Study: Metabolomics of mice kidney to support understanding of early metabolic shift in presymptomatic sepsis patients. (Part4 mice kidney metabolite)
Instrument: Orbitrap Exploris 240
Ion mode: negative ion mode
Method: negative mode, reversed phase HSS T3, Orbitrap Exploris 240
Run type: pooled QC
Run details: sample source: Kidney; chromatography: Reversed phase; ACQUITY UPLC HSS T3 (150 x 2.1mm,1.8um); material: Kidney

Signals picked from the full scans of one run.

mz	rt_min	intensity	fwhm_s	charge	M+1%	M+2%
228.846	2.04	9.5e4	7	-	-	-
293.885	2.04	9.4e4	7	-	-	-
223.902	2.04	9.0e4	13	-	-	-
143.884	2.04	8.8e4	8	-	-	-
148.879	2.04	8.6e4	14	-	-	-
283.856	2.04	8.5e4	7	-	-	-
265.890	2.04	8.2e4	9	-	-	-
213.873	2.04	8.1e4	9	-	-	-
123.878	2.04	8.0e4	13	-	-	-
275.919	2.04	6.8e4	12	-	-	-
134.895	2.04	6.3e4	3	-	-	-
210.879	2.04	5.8e4	8	-	-	-
169.907	2.04	5.6e4	11	-	-	-
230.843	2.04	5.6e4	11	-	-	-
144.923	2.05	1.6e5	4	-	-	-
101.934	2.05	6.7e4	4	-	-	-
115.921	2.05	6.2e4	4	-	-	-
157.968	2.06	3.8e5	2	-	-	-
116.929	2.06	2.8e5	9	-	-	-
99.926	2.07	1.9e5	6	-	-	-
174.962	2.07	8.1e4	5	-	-	-
241.974	2.09	2.2e5	5	-	-	-
225.957	2.09	1.8e5	4	1	10	9
392.885	2.09	8.4e4	6	1	20	-
232.976	2.10	3.4e5	4	-	-	-
229.952	2.10	3.4e5	4	1	13	8
268.978	2.10	3.1e5	4	1	10	10
313.004	2.10	3.0e5	4	1	13	-
187.978	2.10	2.9e5	6	1	6	-
183.947	2.10	2.6e5	4	-	-	-
178.920	2.10	2.6e5	7	-	-	-
188.949	2.10	2.2e5	5	-	-	-
229.972	2.10	2.1e5	5	-	-	-
227.973	2.10	2.0e5	4	-	-	-
203.014	2.10	1.7e5	4	-	-	-
185.963	2.10	1.6e5	5	-	-	-
144.959	2.10	1.5e5	6	-	-	-
87.009	2.10	1.5e5	4	-	-	-
221.012	2.10	1.4e5	3	-	-	-
332.900	2.10	1.3e5	6	1	14	27
233.947	2.10	1.3e5	11	-	-	-
234.976	2.10	1.1e5	4	-	-	-
242.979	2.10	1.0e5	4	-	-	-
376.926	2.10	9.9e4	4	-	-	-
201.038	2.10	9.4e4	4	-	-	-
71.014	2.10	9.3e4	4	-	-	-
375.918	2.10	7.7e4	4	-	-	-
180.917	2.10	7.2e4	6	-	-	-
189.957	2.10	6.8e4	8	-	-	-
240.984	2.10	6.7e4	4	-	-	-
390.906	2.10	6.5e4	4	-	-	-
155.952	2.11	4.2e5	5	-	-	-
464.942	2.11	1.2e5	4	1	25	-
245.966	2.11	1.2e5	4	-	-	-
535.830	2.11	6.0e4	5	1	36	-
199.978	2.12	2.5e5	5	-	-	-
420.916	2.12	1.5e5	6	1	36	-
245.973	2.12	1.0e5	5	-	-	-
377.898	2.12	9.3e4	6	-	-	-
115.021	2.12	8.0e4	6	-	-	-
143.952	2.12	5.7e4	6	-	-	-
346.880	2.13	2.1e5	6	1	20	-
169.899	2.13	9.0e4	11	-	-	-
267.944	2.13	6.1e4	6	-	-	-
210.044	2.15	2.3e5	3	-	-	-
102.949	2.15	2.2e5	5	-	-	-
262.909	2.15	1.0e5	6	-	-	-
260.909	2.15	7.7e4	6	-	-	-
179.928	2.15	7.4e4	11	-	-	-
256.911	2.15	6.2e4	8	-	-	-
259.910	2.15	5.9e4	7	-	-	-
132.868	2.16	2.9e5	9	-	-	-
155.874	2.16	1.3e5	6	-	-	-
136.863	2.16	8.7e4	9	-	-	-
334.880	2.16	6.1e4	10	-	-	-
225.915	2.16	6.0e4	7	-	-	-
213.889	2.17	3.2e5	12	-	-	-
244.130	2.17	2.7e5	4	1	13	-
134.865	2.17	2.2e5	9	-	-	-
215.886	2.17	2.2e5	12	-	-	-
223.918	2.17	1.7e5	11	-	-	-
228.099	2.17	5.8e4	5	-	-	-
155.952	2.19	7.8e4	3	-	-	-
173.093	2.20	8.4e4	4	-	-	-
362.042	2.20	8.2e4	4	-	-	-
341.984	2.22	1.9e5	4	1	9	57
352.013	2.22	1.0e5	4	-	-	-
257.819	2.23	9.0e4	10	-	-	-
173.962	2.24	3.7e5	5	-	-	-
157.968	2.24	3.4e5	5	-	-	-
99.926	2.24	1.5e5	5	-	-	-
155.952	2.24	1.2e5	5	-	-	-
244.968	2.24	6.2e4	5	-	-	-
144.923	2.27	2.3e5	6	-	-	-
101.934	2.27	1.1e5	6	-	-	-
134.895	2.27	7.7e4	5	-	-	-
115.921	2.27	7.0e4	6	-	-	-
283.856	2.27	6.0e4	7	-	-	-
205.840	2.28	4.5e5	8	-	-	-
161.850	2.28	1.8e5	7	-	-	-
189.871	2.28	1.1e5	7	-	-	-
119.908	2.28	9.6e4	7	-	-	-
102.934	2.28	7.3e4	10	-	-	-
165.844	2.28	6.7e4	7	-	-	-
187.874	2.29	1.6e5	7	-	-	-
219.863	2.29	1.5e5	7	-	-	-
213.873	2.29	8.5e4	7	-	-	-
265.890	2.29	8.0e4	7	-	-	-
228.846	2.29	6.2e4	7	-	-	-
293.885	2.30	9.0e4	7	-	-	-
275.919	2.30	8.0e4	8	-	-	-
102.949	2.32	2.4e5	6	-	-	-
304.869	2.33	2.2e5	10	1	16	-
348.859	2.33	2.1e5	7	-	-	-
237.055	2.33	1.1e5	4	-	-	-
158.908	2.33	7.5e4	8	-	-	-
229.937	2.33	6.5e4	7	-	-	-
213.918	2.33	5.8e4	5	-	-	-
451.905	2.34	4.0e5	3	1	26	6
272.909	2.34	3.6e5	4	-	-	-
385.983	2.34	2.8e5	3	-	-	-
282.937	2.34	2.7e5	4	-	-	-
293.975	2.34	2.6e5	4	1	8	11
510.005	2.34	2.5e5	3	-	-	-
162.839	2.34	2.5e5	4	-	-	-
132.868	2.34	2.5e5	6	-	-	-
274.906	2.34	2.3e5	4	-	-	-
360.953	2.34	2.3e5	4	1	15	-
352.022	2.34	2.3e5	3	-	-	-
160.842	2.34	2.1e5	6	-	-	-
248.976	2.34	2.1e5	4	-	-	-
233.953	2.34	2.0e5	3	-	-	-
463.999	2.34	1.9e5	3	1	18	-
336.992	2.34	1.7e5	3	-	-	-
134.865	2.34	1.7e5	5	-	-	-
301.982	2.34	1.6e5	3	-	-	-
155.874	2.34	1.6e5	5	-	-	-
326.964	2.34	1.6e5	4	1	16	39
290.987	2.34	1.5e5	3	-	-	-
283.946	2.34	1.5e5	3	-	-	-
223.924	2.34	1.4e5	3	-	-	-
273.917	2.34	1.4e5	3	-	-	-
284.934	2.34	1.1e5	4	-	-	-
405.899	2.34	1.1e5	3	-	-	-
614.838	2.34	1.1e5	4	1	31	-
232.931	2.34	1.1e5	6	-	-	-
238.948	2.34	1.0e5	4	-	-	-
188.941	2.34	9.9e4	5	1	18	-
387.979	2.34	9.1e4	3	-	-	-
157.872	2.34	9.0e4	6	-	-	-
394.016	2.34	8.9e4	3	-	-	-
338.972	2.34	8.5e4	4	-	-	-
499.976	2.34	8.1e4	3	-	-	-
341.993	2.34	7.8e4	3	-	-	-
305.944	2.34	7.6e4	4	-	-	-
717.884	2.34	7.5e4	3	-	-	-
126.881	2.34	7.4e4	5	-	-	-
290.971	2.34	7.1e4	3	-	-	-
334.977	2.34	6.5e4	3	-	-	-
164.836	2.34	6.5e4	6	-	-	-
143.952	2.34	6.3e4	5	-	-	-
228.919	2.34	6.2e4	4	-	-	-
441.876	2.34	6.2e4	4	-	-	-
312.879	2.34	5.7e4	4	-	-	-
264.013	2.34	5.6e4	4	-	-	-
310.882	2.35	1.6e5	5	-	-	-
308.885	2.35	1.5e5	5	-	-	-
350.925	2.35	1.1e5	4	-	-	-
406.959	2.35	9.4e4	4	-	-	-
170.833	2.36	8.3e4	12	-	-	-
302.988	2.36	6.1e4	4	-	-	-
129.936	2.40	4.4e5	5	-	-	-
144.923	2.40	3.6e5	3	1	3	-
116.929	2.40	3.5e5	25	-	-	-
201.957	2.40	2.7e5	3	-	-	-
157.968	2.40	1.6e5	3	-	-	-
119.908	2.40	1.5e5	3	-	-	-
85.947	2.40	1.4e5	5	-	-	-
101.934	2.40	1.3e5	3	-	-	-
115.921	2.40	1.3e5	3	-	-	-
134.895	2.40	1.3e5	3	1	13	27
173.962	2.40	1.3e5	3	-	-	-
99.926	2.40	1.2e5	3	-	-	-
243.968	2.40	1.1e5	3	-	-	-
285.874	2.40	9.9e4	5	-	-	-
295.903	2.40	9.2e4	5	-	-	-
115.004	2.40	8.7e4	5	-	-	-
277.842	2.40	7.4e4	4	-	-	-
305.932	2.40	7.4e4	5	-	-	-
287.871	2.40	7.3e4	5	-	-	-
98.939	2.40	6.9e4	3	-	-	-
275.845	2.40	6.7e4	5	-	-	-
71.014	2.40	6.0e4	5	-	-	-
163.897	2.40	6.0e4	3	-	-	-
235.076	2.40	5.7e4	4	-	-	-
272.173	2.42	6.9e4	4	-	-	-
255.822	2.45	1.1e5	29	-	-	-
102.949	2.46	2.2e5	4	-	-	-
132.868	2.48	2.8e5	6	-	-	-
134.865	2.48	2.2e5	6	-	-	-
157.872	2.48	1.4e5	5	-	-	-
136.863	2.48	8.9e4	6	-	-	-
170.871	2.48	7.8e4	26	-	-	-
258.182	2.49	2.3e5	5	1	9	-
219.845	2.49	2.3e5	29	-	-	-
155.874	2.49	2.0e5	6	-	-	-
229.874	2.49	1.9e5	14	-	-	-
221.842	2.49	1.6e5	15	-	-	-
257.819	2.49	9.7e4	29	-	-	-
134.988	2.49	8.3e4	120	-	-	-
231.871	2.49	7.1e4	16	-	-	-
181.995	2.49	5.6e4	4	-	-	-
102.934	2.50	6.6e4	11	-	-	-
256.955	2.50	5.9e4	11	-	-	-
163.847	2.51	3.8e5	10	1	2	33
197.808	2.51	2.9e5	8	-	-	-
195.811	2.51	2.3e5	9	-	-	-
129.867	2.51	2.0e5	15	-	-	-
189.871	2.51	1.6e5	15	-	-	-
199.805	2.51	1.5e5	9	-	-	-
228.846	2.51	1.3e5	14	-	-	-
123.878	2.51	1.2e5	16	-	-	-
230.843	2.51	8.9e4	11	-	-	-
179.842	2.51	6.0e4	10	-	-	-
161.850	2.52	3.7e5	13	-	-	-
209.834	2.52	3.1e5	11	-	-	-
210.880	2.52	7.0e4	16	-	-	-
187.874	2.53	2.1e5	15	-	-	-
219.863	2.55	2.1e5	15	-	-	-
143.884	2.55	1.0e5	15	-	-	-
285.853	2.55	6.1e4	15	-	-	-
238.875	2.56	1.5e5	16	-	-	-
213.873	2.56	1.3e5	15	-	-	-
119.908	2.56	9.2e4	7	-	-	-
101.934	2.58	7.2e4	6	-	-	-
102.934	2.58	6.6e4	4	-	-	-
99.926	2.58	5.8e4	6	-	-	-
115.921	2.58	5.7e4	6	-	-	-
256.963	2.61	1.3e5	6	-	-	-
212.974	2.61	7.5e4	6	-	-	-
246.934	2.61	6.3e4	6	-	-	-
96.970	2.61	6.3e4	65	-	-	-
218.939	2.62	4.1e5	5	1	6	27
227.960	2.62	1.9e5	6	-	-	-
210.958	2.62	1.9e5	6	-	-	-
208.910	2.62	1.7e5	5	-	-	-
210.907	2.62	1.0e5	5	-	-	-
260.934	2.62	8.7e4	5	-	-	-
330.916	2.62	8.4e4	5	-	-	-
228.968	2.63	4.0e5	5	1	7	-
298.906	2.63	3.4e5	6	1	10	60
132.868	2.63	3.1e5	4	-	-	-
102.949	2.63	2.7e5	6	-	-	-
381.943	2.63	2.6e5	4	1	16	62
292.871	2.63	2.6e5	5	1	8	11
134.865	2.63	2.4e5	4	-	-	-
217.931	2.63	2.1e5	4	-	-	-
256.894	2.63	1.6e5	5	-	-	-
244.963	2.63	1.5e5	5	-	-	-
262.015	2.63	1.4e5	5	1	10	13
155.874	2.63	1.4e5	6	-	-	-
234.934	2.63	1.3e5	5	-	-	-
290.010	2.63	1.2e5	5	1	13	-
385.891	2.63	1.1e5	4	1	18	-
312.911	2.63	1.0e5	4	-	-	-
250.905	2.63	1.0e5	5	-	-	-
348.888	2.63	9.8e4	3	-	-	-
244.004	2.63	9.5e4	5	-	-	-
311.883	2.63	9.4e4	5	-	-	-
157.872	2.63	9.2e4	5	-	-	-
253.908	2.63	9.0e4	3	-	-	-
439.032	2.63	8.0e4	3	1	33	-
136.863	2.63	7.7e4	4	-	-	-
219.928	2.63	6.8e4	4	-	-	-
350.885	2.63	6.2e4	4	-	-	-
313.880	2.63	6.2e4	5	-	-	-
373.890	2.63	5.9e4	6	-	-	-
286.882	2.63	5.8e4	5	-	-	-
275.906	2.64	1.3e5	5	-	-	-
302.136	2.64	9.4e4	4	-	-	-
322.940	2.64	6.1e4	5	-	-	-
243.062	2.65	1.1e5	4	-	-	-
116.929	2.69	3.1e5	9	-	-	-
123.902	2.69	1.7e5	31	-	-	-
102.934	2.69	7.2e4	7	-	-	-
102.949	2.71	2.5e5	6	-	-	-
238.875	2.73	1.5e5	11	-	-	-
293.885	2.73	1.3e5	11	-	-	-
265.890	2.73	1.1e5	11	-	-	-
220.909	2.73	7.1e4	11	-	-	-
148.879	2.74	1.1e5	38	-	-	-
228.846	2.74	9.3e4	11	-	-	-
283.856	2.74	8.8e4	11	-	-	-
242.887	2.74	6.7e4	12	-	-	-
133.907	2.76	1.3e5	35	-	-	-
230.843	2.76	6.4e4	12	-	-	-
267.146	2.78	2.3e5	5	1	17	-
119.908	2.78	1.3e5	11	-	-	-
85.947	2.78	1.2e5	12	-	-	-
156.030	2.79	6.9e4	5	-	-	-
210.880	2.79	6.7e4	11	-	-	-
291.920	2.85	2.5e5	6	1	9	-
285.931	2.85	1.6e5	6	1	9	-
365.942	2.85	1.6e5	6	1	12	32
320.961	2.85	7.5e4	5	-	-	-
253.965	2.85	6.4e4	5	-	-	-
102.949	2.86	2.6e5	9	-	-	-
310.932	2.86	2.2e5	6	1	12	38
132.868	2.86	1.9e5	4	-	-	-
323.903	2.86	1.4e5	6	1	7	102
134.865	2.86	1.3e5	4	-	-	-
155.874	2.86	1.1e5	4	-	-	-
295.959	2.86	9.0e4	5	-	-	-
375.971	2.86	7.5e4	6	-	-	-
157.872	2.86	7.3e4	6	-	-	-
129.936	2.90	4.3e5	57	-	-	-
99.926	2.90	7.1e4	5	-	-	-
68.996	2.95	4.2e5	6	-	-	-
102.934	2.98	7.5e4	10	-	-	-
102.949	2.99	2.3e5	4	-	-	-
100.934	3.00	4.3e5	7	-	-	-
123.902	3.00	1.6e5	5	-	-	-
322.002	3.08	1.1e5	5	-	-	-
311.974	3.09	1.4e5	5	-	-	-
332.031	3.09	1.2e5	5	1	15	-
313.971	3.09	1.0e5	5	-	-	-
144.923	3.10	2.2e5	56	1	7	-
173.926	3.10	1.8e5	58	-	-	-
101.934	3.10	8.4e4	29	-	-	-
115.921	3.10	6.9e4	10	-	-	-
134.895	3.10	6.3e4	17	-	-	-
116.929	3.12	3.4e5	35	-	-	-
101.941	3.12	2.0e5	91	-	-	-
265.890	3.12	1.3e5	56	-	-	-
102.934	3.12	8.7e4	17	-	-	-
123.902	3.13	1.8e5	28	-	-	-
160.062	3.18	1.6e5	5	1	6	9
317.937	3.18	1.1e5	5	-	-	-
319.933	3.18	7.1e4	5	-	-	-
248.950	3.19	2.7e5	5	1	8	33
258.978	3.19	1.3e5	5	-	-	-
210.880	3.22	8.1e4	55	-	-	-
230.843	3.22	7.2e4	55	-	-	-
285.853	3.25	5.8e4	50	-	-	-
304.145	3.27	5.9e4	5	-	-	-
145.881	3.30	7.3e4	57	-	-	-
68.996	3.34	4.5e5	6	-	-	-
240.872	3.34	5.8e4	56	-	-	-
249.091	3.37	9.9e4	6	1	12	-
173.987	3.38	8.6e4	5	-	-	-
68.996	3.40	4.4e5	9	-	-	-
102.949	3.42	2.8e5	4	-	-	-
102.934	3.42	8.7e4	7	-	-	-
242.887	3.44	7.3e4	55	-	-	-
656.715	3.45	1.2e5	44	1	31	-
171.879	3.45	5.8e4	54	-	-	-
336.859	3.47	1.0e5	78	-	-	-
220.909	3.47	7.5e4	57	-	-	-
163.941	3.48	2.5e5	119	-	-	-
199.899	3.48	2.1e5	68	1	4	-
244.130	3.49	1.7e5	5	1	10	-
293.885	3.54	1.4e5	56	-	-	-
511.792	3.54	1.4e5	65	-	-	-
173.093	3.55	3.8e5	5	1	7	-
133.907	3.55	1.3e5	76	-	-	-
465.787	3.55	1.3e5	66	-	-	-
303.913	3.55	1.2e5	55	-	-	-
91.912	3.55	1.2e5	66	-	-	-
203.104	3.55	7.6e4	6	-	-	-
205.936	3.55	5.9e4	91	-	-	-
153.913	3.56	1.8e5	57	-	-	-
102.934	3.56	9.0e4	10	-	-	-
233.931	3.58	1.7e5	119	-	-	-
180.900	3.58	1.0e5	92	-	-	-
102.949	3.59	2.9e5	7	-	-	-
307.856	3.59	1.4e5	83	-	-	-
123.902	3.61	1.9e5	20	-	-	-
213.873	3.61	1.2e5	57	-	-	-
68.996	3.64	4.2e5	4	-	-	-
252.916	3.64	8.5e4	57	-	-	-
155.910	3.65	6.3e4	57	-	-	-
102.949	3.67	2.8e5	5	-	-	-
226.900	3.67	8.1e4	56	-	-	-
102.934	3.69	9.6e4	5	-	-	-
134.047	3.70	1.3e5	6	-	-	-
494.790	3.70	5.7e4	73	-	-	-
352.853	3.71	9.1e4	69	-	-	-
68.996	3.72	4.3e5	7	-	-	-
125.899	3.72	6.3e4	80	-	-	-
338.859	3.72	5.9e4	73	-	-	-
102.934	3.74	8.9e4	12	-	-	-
244.130	3.77	4.4e5	6	1	10	-
227.905	3.79	5.8e4	4	-	-	-
247.962	3.80	8.3e4	4	-	-	-
237.934	3.80	6.4e4	4	-	-	-
102.949	3.81	2.8e5	4	-	-	-
179.936	3.82	1.9e5	83	-	-	-
158.908	3.82	9.6e4	12	-	-	-
264.981	3.83	2.9e5	5	-	-	-
342.997	3.83	2.9e5	5	-	-	-
